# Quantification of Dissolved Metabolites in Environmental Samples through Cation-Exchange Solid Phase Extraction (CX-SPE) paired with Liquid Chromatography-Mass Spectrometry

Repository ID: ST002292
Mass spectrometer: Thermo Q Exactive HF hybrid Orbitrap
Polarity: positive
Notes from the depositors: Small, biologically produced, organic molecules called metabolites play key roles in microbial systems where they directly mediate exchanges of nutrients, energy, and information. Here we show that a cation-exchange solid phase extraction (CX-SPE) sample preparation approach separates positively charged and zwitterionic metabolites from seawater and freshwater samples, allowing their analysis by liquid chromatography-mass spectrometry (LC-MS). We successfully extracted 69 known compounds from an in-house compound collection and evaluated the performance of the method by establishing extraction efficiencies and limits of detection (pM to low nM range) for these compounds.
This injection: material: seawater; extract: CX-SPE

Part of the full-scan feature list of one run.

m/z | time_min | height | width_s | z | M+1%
326.852 | 15.26 | 1.7e4 | 79 | - | -
405.200 | 15.28 | 4.2e4 | 75 | - | -
376.008 | 15.28 | 4.0e4 | 48 | - | -
105.045 | 15.29 | 5.2e4 | 13 | - | -
360.868 | 15.29 | 2.6e4 | 62 | - | -
217.107 | 15.29 | 1.5e4 | 402 | - | -
397.990 | 15.31 | 1.6e4 | 47 | - | -
245.079 | 15.42 | 2.7e4 | 106 | - | -
328.844 | 15.42 | 1.5e4 | 84 | - | -
104.107 | 15.44 | 4.7e4 | 81 | - | -
294.952 | 15.46 | 4.9e4 | 390 | - | -
520.837 | 15.46 | 1.6e4 | 44 | - | -
105.045 | 15.47 | 4.8e4 | 8 | - | -
137.071 | 15.49 | 1.6e4 | 171 | - | -
179.064 | 15.52 | 1.7e4 | 260 | - | -
164.971 | 15.60 | 2.0e4 | 63 | - | -
141.983 | 15.62 | 2.2e4 | 71 | - | -
121.966 | 15.62 | 1.5e4 | 45 | - | -
222.950 | 15.65 | 1.7e4 | 82 | - | -
312.276 | 15.65 | 1.5e4 | 162 | - | -
214.984 | 15.67 | 2.7e4 | 68 | - | -
148.097 | 15.67 | 1.7e4 | 13 | - | -
193.095 | 15.69 | 2.6e4 | 203 | - | -
180.982 | 15.69 | 1.8e4 | 77 | - | -
200.968 | 15.72 | 2.0e4 | 54 | - | -
193.002 | 15.73 | 5.3e4 | 73 | - | -
207.018 | 15.75 | 4.4e4 | 68 | - | -
230.917 | 15.75 | 3.4e4 | 72 | - | -
210.930 | 15.75 | 1.6e4 | 56 | - | -
194.997 | 15.77 | 2.3e4 | 51 | - | -
156.991 | 15.82 | 6.5e4 | 53 | - | -
115.964 | 15.82 | 2.6e4 | 66 | - | -
158.986 | 15.82 | 2.6e4 | 27 | - | -
144.113 | 15.82 | 1.7e4 | 100 | - | -
447.347 | 15.82 | 1.6e4 | 134 | - | -
208.934 | 15.83 | 3.2e4 | 75 | - | -
209.013 | 15.85 | 2.1e4 | 44 | - | -
186.953 | 15.85 | 2.1e4 | 65 | - | -
139.988 | 15.87 | 5.7e4 | 72 | - | -
178.986 | 15.88 | 3.8e4 | 58 | - | -
105.045 | 15.96 | 4.2e4 | 16 | - | -
144.081 | 15.96 | 2.0e4 | 34 | - | -
85.051 | 15.96 | 1.8e4 | 25 | - | -
112.062 | 15.98 | 8.0e4 | 15 | - | -
120.056 | 15.98 | 3.3e4 | 22 | - | -
108.045 | 16.03 | 1.6e4 | 26 | - | -
212.075 | 16.13 | 4.7e4 | 24 | - | -
224.882 | 16.21 | 2.1e4 | 27 | - | -
264.846 | 16.21 | 1.6e4 | 22 | - | -
184.889 | 16.24 | 4.9e4 | 25 | - | -
105.045 | 16.26 | 4.3e4 | 9 | - | -
162.907 | 16.32 | 2.7e4 | 23 | - | -
292.036 | 16.36 | 1.9e4 | 366 | - | -
105.045 | 16.39 | 4.2e4 | 16 | - | -
276.962 | 16.41 | 1.7e4 | 52 | - | -
250.025 | 16.44 | 2.6e4 | 38 | - | -
180.109 | 16.46 | 2.0e4 | 348 | - | -
536.166 | 16.46 | 1.6e4 | 66 | - | -
126.970 | 16.47 | 3.5e4 | 53 | - | -
254.980 | 16.55 | 1.7e4 | 80 | - | -
212.075 | 16.57 | 3.0e4 | 8 | - | -
400.888 | 16.62 | 7.7e4 | 253 | - | -
252.138 | 16.64 | 1.5e4 | 50 | - | -
382.877 | 16.69 | 3.5e4 | 166 | - | -
212.075 | 16.70 | 3.1e4 | 6 | - | -
140.118 | 16.72 | 1.7e4 | 181 | - | -
133.097 | 16.80 | 6.3e4 | 51 | - | -
105.045 | 16.85 | 4.2e4 | 6 | - | -
256.059 | 16.85 | 3.2e4 | 387 | - | -
105.045 | 16.90 | 3.9e4 | 8 | - | -
126.078 | 17.01 | 1.7e4 | 17 | - | -
105.045 | 17.08 | 4.2e4 | 15 | - | -
464.842 | 17.08 | 1.5e4 | 94 | - | -
61.068 | 17.16 | 3.7e4 | 655 | - | -
322.910 | 17.20 | 5.1e4 | 235 | - | -
399.891 | 17.20 | 2.7e4 | 87 | - | -
321.914 | 17.20 | 1.7e4 | 57 | - | -
212.074 | 17.23 | 4.1e4 | 39 | - | -
304.900 | 17.23 | 3.0e4 | 171 | - | -
422.869 | 17.24 | 4.0e4 | 279 | 1 | 24
266.915 | 17.24 | 3.6e4 | 148 | - | -
520.837 | 17.24 | 1.5e4 | 187 | - | -
366.875 | 17.26 | 2.0e4 | 65 | - | -
401.888 | 17.28 | 2.0e4 | 179 | - | -
105.045 | 17.33 | 4.2e4 | 12 | - | -
342.900 | 17.41 | 1.6e4 | 222 | - | -
474.894 | 17.41 | 1.5e4 | 115 | - | -
391.961 | 17.42 | 1.7e4 | 150 | - | -
444.852 | 17.42 | 1.6e4 | 26 | - | -
344.892 | 17.44 | 3.6e4 | 212 | - | -
506.853 | 17.47 | 1.6e4 | 112 | - | -
396.917 | 17.51 | 3.2e4 | 136 | - | -
404.859 | 17.51 | 2.2e4 | 126 | - | -
482.837 | 17.66 | 1.5e4 | 103 | - | -
244.933 | 17.90 | 4.1e4 | 181 | - | -
87.092 | 17.92 | 8.5e4 | 4 | - | -
88.076 | 17.95 | 1.1e5 | 16 | - | -
105.045 | 18.13 | 3.5e4 | 20 | - | -
105.045 | 18.41 | 3.8e4 | 15 | - | -
89.060 | 18.41 | 1.7e4 | 157 | - | -
105.045 | 18.53 | 3.4e4 | 9 | - | -
97.051 | 18.63 | 1.6e4 | 22 | - | -
299.258 | 18.63 | 1.5e4 | 30 | - | -
70.041 | 18.68 | 1.7e4 | 56 | - | -
60.067 | 18.81 | 9.8e4 | 800 | - | -
105.045 | 18.92 | 3.2e4 | 7 | - | -
105.045 | 19.04 | 3.3e4 | 14 | - | -
416.842 | 19.08 | 1.5e4 | 9 | - | -
105.045 | 19.27 | 3.4e4 | 6 | - | -
156.991 | 19.28 | 7.6e4 | 5 | - | -
115.964 | 19.28 | 3.6e4 | 5 | - | -
158.986 | 19.28 | 3.6e4 | 6 | - | -
99.092 | 19.28 | 3.3e4 | 6 | - | -
142.098 | 19.28 | 1.6e4 | 43 | - | -
130.098 | 19.30 | 4.2e4 | 5 | - | -
144.113 | 19.30 | 2.2e4 | 5 | - | -
176.140 | 19.30 | 1.8e4 | 251 | - | -
74.080 | 19.30 | 1.7e4 | 9 | - | -
105.045 | 19.33 | 3.7e4 | 37 | - | -
120.056 | 19.36 | 3.8e4 | 18 | - | -
112.062 | 19.38 | 5.0e4 | 22 | - | -
70.041 | 19.38 | 2.4e4 | 16 | - | -
120.081 | 19.38 | 2.0e4 | 4 | - | -
97.051 | 19.38 | 1.8e4 | 23 | - | -
227.200 | 19.38 | 1.7e4 | 67 | - | -
144.081 | 19.41 | 1.5e4 | 38 | - | -
108.045 | 19.46 | 1.7e4 | 28 | - | -
245.079 | 19.48 | 1.6e4 | 84 | - | -
164.107 | 19.58 | 1.6e4 | 371 | - | -
304.176 | 19.61 | 1.6e4 | 27 | - | -
140.959 | 19.66 | 3.9e4 | 387 | - | -
252.025 | 19.66 | 2.5e4 | 381 | - | -
164.067 | 19.66 | 1.8e4 | 222 | - | -
136.076 | 19.66 | 1.5e4 | 94 | - | -
82.946 | 19.67 | 2.3e4 | 385 | - | -
140.021 | 19.67 | 1.7e4 | 144 | - | -
278.903 | 19.69 | 3.8e4 | 317 | - | -
202.934 | 19.82 | 2.9e4 | 211 | - | -
175.119 | 19.89 | 3.6e4 | 34 | - | -
270.885 | 20.02 | 1.1e5 | 220 | - | -
129.957 | 20.02 | 4.4e4 | 211 | - | -
300.885 | 20.02 | 3.4e4 | 268 | - | -
105.045 | 20.02 | 2.9e4 | 8 | - | -
80.948 | 20.03 | 5.8e4 | 385 | - | -
362.023 | 20.03 | 3.3e4 | 211 | - | -
328.843 | 20.03 | 1.8e4 | 178 | - | -
103.956 | 20.07 | 1.5e4 | 151 | - | -
146.926 | 20.12 | 2.4e4 | 211 | - | -
105.045 | 20.13 | 2.9e4 | 19 | - | -
458.025 | 20.18 | 1.7e4 | 49 | - | -
548.865 | 20.26 | 1.7e4 | 107 | - | -
526.884 | 20.28 | 2.1e4 | 146 | - | -
212.033 | 20.31 | 6.8e4 | 387 | - | -
166.975 | 20.31 | 3.8e4 | 386 | - | -
218.936 | 20.33 | 2.8e4 | 385 | - | -
162.929 | 20.39 | 6.0e4 | 203 | - | -
240.919 | 20.41 | 2.5e4 | 229 | - | -
310.877 | 20.44 | 8.1e4 | 194 | - | -
402.883 | 20.46 | 3.7e4 | 165 | - | -
285.229 | 20.46 | 1.7e4 | 390 | - | -
250.892 | 20.51 | 5.0e4 | 223 | - | -
296.053 | 20.52 | 3.9e4 | 368 | - | -
105.045 | 20.64 | 3.0e4 | 63 | - | -
164.930 | 20.67 | 3.3e4 | 210 | - | -
286.859 | 20.70 | 2.4e4 | 157 | - | -
120.941 | 20.74 | 1.6e4 | 219 | - | -
506.852 | 20.74 | 1.5e4 | 10 | - | -
184.920 | 20.75 | 3.2e4 | 210 | - | -
194.997 | 20.84 | 1.5e4 | 35 | - | -
270.894 | 20.84 | 1.5e4 | 18 | - | -
304.860 | 20.87 | 2.2e4 | 107 | - | -
222.950 | 20.87 | 1.7e4 | 89 | - | -
120.024 | 20.92 | 3.6e4 | 83 | - | -
180.982 | 20.92 | 1.6e4 | 45 | - | -
141.983 | 20.95 | 1.8e4 | 64 | - | -
193.002 | 20.97 | 3.4e4 | 52 | - | -
178.986 | 20.98 | 3.3e4 | 73 | - | -
186.953 | 20.98 | 2.0e4 | 45 | - | -
164.971 | 20.98 | 1.8e4 | 66 | - | -
139.988 | 21.00 | 4.7e4 | 52 | - | -
207.018 | 21.00 | 3.1e4 | 37 | - | -
200.968 | 21.00 | 2.2e4 | 32 | - | -
232.912 | 21.00 | 1.8e4 | 35 | - | -
230.916 | 21.03 | 4.8e4 | 62 | - | -
123.041 | 21.05 | 3.2e4 | 273 | - | -
157.029 | 21.05 | 3.2e4 | 143 | - | -
134.071 | 21.05 | 1.5e4 | 92 | - | -
208.934 | 21.06 | 3.5e4 | 41 | - | -
290.884 | 21.08 | 2.9e4 | 167 | - | -
214.984 | 21.08 | 2.2e4 | 37 | - | -
424.864 | 21.11 | 2.1e4 | 137 | - | -
376.849 | 21.13 | 3.8e4 | 128 | - | -
143.040 | 21.15 | 1.2e5 | 183 | - | -
181.034 | 21.15 | 8.8e4 | 227 | - | -
142.948 | 21.15 | 2.8e4 | 35 | - | -
202.180 | 21.15 | 1.9e4 | 235 | - | -
210.930 | 21.15 | 1.5e4 | 57 | - | -
209.154 | 21.16 | 1.6e4 | 161 | - | -
78.956 | 21.18 | 4.5e4 | 392 | - | -
221.017 | 21.18 | 1.5e4 | 138 | - | -
296.927 | 21.21 | 1.6e4 | 92 | - | -
398.841 | 21.24 | 1.5e4 | 81 | - | -
96.958 | 21.28 | 4.2e4 | 166 | - | -
296.918 | 21.29 | 5.1e4 | 211 | - | -
197.017 | 21.31 | 1.9e4 | 98 | - | -
180.045 | 21.33 | 9.0e4 | 312 | - | -
145.076 | 21.33 | 8.7e4 | 346 | - | -
380.875 | 21.33 | 3.9e4 | 128 | - | -
226.905 | 21.33 | 3.9e4 | 151 | - | -
116.002 | 21.33 | 3.3e4 | 152 | - | -
189.020 | 21.34 | 2.4e4 | 265 | - | -
464.883 | 21.34 | 1.8e4 | 151 | - | -
119.040 | 21.36 | 3.4e4 | 133 | - | -
326.852 | 21.36 | 2.0e4 | 55 | - | -
121.966 | 21.36 | 1.9e4 | 119 | - | -
274.936 | 21.36 | 1.7e4 | 104 | - | -
203.956 | 21.37 | 3.5e4 | 156 | - | -
452.881 | 21.39 | 1.8e4 | 80 | - | -
268.894 | 21.41 | 5.6e4 | 158 | - | -
308.886 | 21.41 | 3.2e4 | 95 | - | -
239.923 | 21.41 | 1.9e4 | 147 | - | -
251.991 | 21.41 | 1.5e4 | 83 | - | -
292.876 | 21.42 | 4.8e4 | 187 | - | -
186.912 | 21.42 | 4.1e4 | 190 | - | -
297.960 | 21.42 | 1.5e4 | 78 | - | -
198.001 | 21.44 | 3.0e4 | 132 | - | -
374.904 | 21.44 | 2.6e4 | 96 | - | -
353.936 | 21.44 | 1.7e4 | 99 | - | -
402.016 | 21.46 | 1.9e4 | 14 | - | -
137.050 | 21.46 | 1.6e4 | 19 | - | -
208.939 | 21.47 | 2.4e4 | 128 | - | -
102.034 | 21.47 | 2.1e4 | 41 | - | -
438.845 | 21.47 | 1.6e4 | 30 | - | -
202.922 | 21.49 | 1.1e5 | 175 | - | -
130.958 | 21.49 | 2.5e4 | 142 | - | -
227.176 | 21.49 | 2.3e4 | 302 | - | -
374.858 | 21.49 | 2.1e4 | 62 | - | -
294.874 | 21.49 | 1.8e4 | 91 | - | -
458.025 | 21.49 | 1.7e4 | 28 | - | -
76.076 | 21.52 | 1.2e5 | 4 | - | -
139.087 | 21.52 | 1.2e5 | 4 | - | -
90.055 | 21.52 | 1.1e5 | 5 | - | -
148.087 | 21.52 | 1.0e5 | 4 | - | -
142.061 | 21.52 | 1.0e5 | 4 | - | -
123.092 | 21.52 | 1.0e5 | 5 | - | -
195.124 | 21.52 | 1.0e5 | 3 | - | -
86.072 | 21.52 | 9.4e4 | 5 | - | -
105.066 | 21.52 | 8.2e4 | 5 | - | -
157.097 | 21.52 | 7.3e4 | 7 | - | -
110.060 | 21.52 | 6.9e4 | 4 | - | -
121.076 | 21.52 | 5.1e4 | 5 | - | -
77.039 | 21.52 | 3.5e4 | 132 | - | -
150.091 | 21.52 | 2.0e4 | 28 | - | -
